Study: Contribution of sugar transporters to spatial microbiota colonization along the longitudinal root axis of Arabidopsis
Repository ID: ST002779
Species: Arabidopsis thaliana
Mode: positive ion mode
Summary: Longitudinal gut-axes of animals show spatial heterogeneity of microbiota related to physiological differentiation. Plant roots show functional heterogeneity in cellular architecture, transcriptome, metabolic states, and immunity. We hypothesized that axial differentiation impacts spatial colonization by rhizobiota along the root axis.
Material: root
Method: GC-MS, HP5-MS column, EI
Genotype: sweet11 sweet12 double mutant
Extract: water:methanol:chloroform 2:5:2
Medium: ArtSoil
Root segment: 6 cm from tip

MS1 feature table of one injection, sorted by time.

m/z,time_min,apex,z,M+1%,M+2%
231.1,11.55,2.6e3,-,-,-
191.0,11.56,4.3e3,-,-,-
242.1,11.57,2.4e3,-,-,-
186.0,11.57,2.1e3,-,-,-
232.0,11.57,4.3e3,-,-,-
100.0,11.60,3.2e3,-,-,-
220.1,11.60,1.2e4,-,-,-
218.1,11.60,1.1e4,-,-,-
243.2,11.61,5.4e3,1,26,-
281.0,11.62,5.1e3,-,-,-
267.0,11.62,4.0e3,-,-,-
207.0,11.63,1.4e4,1,24,17
295.1,11.63,1.3e4,1,33,18
355.1,11.63,9.4e3,1,30,23
341.0,11.63,9.0e3,1,36,23
324.9,11.63,3.3e3,-,-,-
219.1,11.63,4.1e3,-,-,-
159.0,11.65,2.1e3,-,-,-
83.0,11.66,3.4e3,-,-,-
362.1,11.69,2.4e3,-,-,-
294.1,11.69,2.1e3,-,-,-
292.1,11.69,1.5e4,-,-,-
205.1,11.69,9.8e3,1,20,-
220.1,11.69,8.2e3,-,-,-
117.0,11.69,5.7e3,-,-,-
293.1,11.69,5.5e3,-,-,-
102.0,11.69,3.1e3,-,-,-
319.1,11.69,2.3e3,1,25,21
221.0,11.70,3.0e3,-,-,-
204.0,11.70,3.9e3,-,-,-
383.2,11.73,4.1e3,1,26,14
83.0,11.73,2.7e3,-,-,-
247.1,11.75,5.0e3,1,28,16
157.0,11.75,2.3e3,-,-,-
129.0,11.75,6.9e3,-,-,-
100.0,11.76,4.2e3,-,-,-
257.0,11.76,3.8e3,1,26,-
155.0,11.76,2.6e3,-,-,-
198.0,11.76,2.1e3,-,-,-
156.0,11.76,2.5e3,-,-,-
185.0,11.77,2.0e3,-,-,-
235.1,11.78,2.4e3,-,-,-
184.0,11.78,1.0e4,-,-,-
110.0,11.78,6.0e3,-,-,-
70.1,11.79,5.4e3,-,-,-
224.0,11.79,3.3e3,-,-,-
299.0,11.79,2.4e3,1,26,20
144.0,11.80,2.2e3,-,-,-
250.1,11.80,9.0e3,1,26,10
91.0,11.80,7.5e3,-,-,-
132.0,11.80,7.3e3,-,-,-
118.0,11.80,3.5e3,-,-,-
116.0,11.80,3.2e3,-,-,-
114.0,11.80,2.3e3,-,-,-
133.1,11.80,1.9e4,-,-,-
84.1,11.80,9.7e3,-,-,-
146.1,11.80,6.8e3,-,-,-
104.0,11.80,3.8e3,-,-,-
105.0,11.81,6.4e3,-,-,-
102.0,11.81,3.9e3,-,-,-
159.0,11.81,2.2e3,-,-,-
153.0,11.82,2.3e3,-,-,-
332.1,11.87,2.2e3,-,-,-
113.1,11.88,2.7e3,-,-,-
71.1,11.89,1.0e4,-,-,-
85.1,11.89,8.9e3,-,-,-
99.1,11.89,3.3e3,-,-,-
244.0,11.92,3.3e3,-,-,-
116.0,11.92,1.2e4,-,-,-
118.0,11.92,3.7e3,-,-,-
128.0,11.92,3.4e3,-,-,-
141.0,11.92,2.7e3,-,-,-
186.0,11.92,2.4e3,-,-,-
144.0,11.92,2.0e3,-,-,-
117.0,11.93,9.5e3,-,-,-
100.0,11.93,4.7e3,-,-,-
143.0,11.93,3.4e3,-,-,-
261.1,11.93,2.6e3,1,23,-
205.1,11.93,7.0e3,1,23,-
234.1,11.93,4.4e3,1,27,-
177.0,11.93,2.1e3,-,-,-
306.1,11.94,7.8e3,1,31,15
71.1,11.94,8.0e3,-,-,-
191.0,11.95,3.3e3,1,22,-
217.1,11.95,1.0e4,-,-,-
218.1,11.95,5.3e3,-,-,-
221.0,11.98,3.5e3,1,24,-
227.1,11.99,6.9e3,1,21,12
344.2,11.99,4.0e3,1,33,21
283.0,11.99,3.7e3,-,-,-
155.0,11.99,2.8e3,-,-,-
301.1,11.99,2.3e3,1,31,20
211.0,11.99,9.7e3,1,19,13
281.1,12.00,2.4e3,-,-,-
157.0,12.02,2.1e3,-,-,-
156.0,12.03,3.1e3,-,-,-
327.1,12.04,3.6e3,1,29,17
254.0,12.04,2.1e3,-,-,-
174.0,12.05,2.3e3,-,-,-
295.1,12.07,4.0e3,1,32,16
310.1,12.07,4.0e3,1,34,12
244.1,12.07,3.0e3,-,-,-
217.1,12.08,1.0e4,1,20,19
292.1,12.09,2.5e3,1,32,16
188.0,12.12,2.8e3,-,-,-
186.0,12.12,2.5e3,-,-,-
159.0,12.13,3.8e3,-,-,-
216.1,12.13,3.5e3,-,-,-
243.1,12.13,2.3e3,-,-,-
142.1,12.13,1.9e4,-,-,-
70.1,12.13,7.4e3,-,-,-
143.0,12.13,4.1e3,-,-,-
144.0,12.13,3.2e3,-,-,-
162.0,12.13,2.0e3,-,-,-
102.0,12.14,4.7e3,-,-,-
83.0,12.17,2.0e3,-,-,-
203.1,12.17,3.0e3,-,-,-
129.0,12.18,1.8e4,-,-,-
258.1,12.18,1.1e4,1,24,14
140.0,12.18,8.1e3,-,-,-
132.0,12.18,5.8e3,-,-,-
274.1,12.18,5.3e3,-,-,-
115.0,12.18,5.1e3,-,-,-
114.0,12.18,4.7e3,-,-,-
202.1,12.18,4.3e3,-,-,-
101.0,12.18,4.0e3,-,-,-
85.1,12.18,3.6e3,-,-,-
100.0,12.18,1.5e4,-,-,-
204.1,12.18,1.3e4,-,-,-
133.0,12.18,1.3e4,-,-,-
363.2,12.18,1.2e4,1,39,22
221.0,12.18,5.7e3,-,-,-
320.1,12.18,4.9e3,-,-,-
174.1,12.18,4.5e3,-,-,-
113.0,12.18,4.0e3,-,-,-
205.1,12.18,3.8e3,-,-,-
99.0,12.18,2.4e3,-,-,-
244.1,12.18,2.4e3,-,-,-
112.0,12.18,2.2e3,-,-,-
155.0,12.18,2.2e3,-,-,-
172.0,12.18,2.1e3,-,-,-
321.1,12.18,2.1e3,-,-,-
214.0,12.18,2.9e3,-,-,-
217.1,12.19,8.9e3,-,-,-
146.1,12.20,3.4e3,-,-,-
188.0,12.22,3.5e3,-,-,-
98.0,12.22,2.7e3,-,-,-
282.1,12.22,2.6e3,-,-,-
267.1,12.22,9.3e3,1,23,13
223.1,12.22,7.3e3,1,24,-
193.0,12.22,4.8e3,-,-,-
262.2,12.23,1.4e4,1,25,11
193.1,12.27,7.7e3,1,23,-
100.0,12.27,6.6e3,-,-,-
185.0,12.27,4.7e3,-,-,-
96.1,12.28,9.8e3,-,-,-
61.0,12.28,6.7e3,-,-,-
138.1,12.28,3.8e3,1,18,-
82.0,12.28,2.3e3,-,-,-
95.0,12.28,2.0e3,-,-,-
266.1,12.28,3.3e3,-,-,-
83.1,12.28,3.0e3,-,-,-
80.0,12.28,2.6e3,-,-,-
108.0,12.28,2.3e3,-,-,-
97.0,12.28,2.9e3,-,-,-
180.0,12.32,2.2e3,-,-,-
116.0,12.33,3.1e3,-,-,-
172.1,12.33,5.3e3,-,-,-
114.0,12.33,4.7e3,-,-,-
141.1,12.33,3.5e3,-,-,-
420.2,12.33,2.6e3,1,38,21
214.1,12.33,2.1e3,-,-,-
215.1,12.33,2.0e3,-,-,-
216.1,12.34,1.6e4,-,-,-
231.1,12.34,1.1e4,1,24,10
303.2,12.34,8.5e3,1,34,25
218.1,12.34,7.1e3,1,25,23
213.1,12.34,4.2e3,-,-,-
217.1,12.34,6.6e3,-,-,-
202.0,12.34,2.6e3,-,-,-
204.1,12.34,7.2e3,-,-,-
197.0,12.35,3.4e3,-,-,-
333.1,12.35,3.3e3,-,-,-
174.1,12.35,1.7e4,-,-,-
175.1,12.35,4.1e3,-,-,-
86.0,12.35,2.8e3,-,-,-
176.1,12.35,2.0e3,-,-,-
89.0,12.35,2.5e3,-,-,-
397.2,12.37,7.2e3,1,40,12
377.1,12.37,6.3e3,1,22,8
285.0,12.37,2.3e3,-,-,-
226.1,12.38,2.7e3,-,-,-
129.0,12.38,5.7e3,-,-,-
132.0,12.38,5.7e3,-,-,-
145.0,12.38,3.1e3,-,-,-
257.2,12.39,1.3e4,1,21,13
117.0,12.39,1.2e4,-,-,-
283.0,12.40,2.4e3,1,21,-
211.0,12.41,3.2e3,1,22,-
214.2,12.44,6.1e3,-,-,-
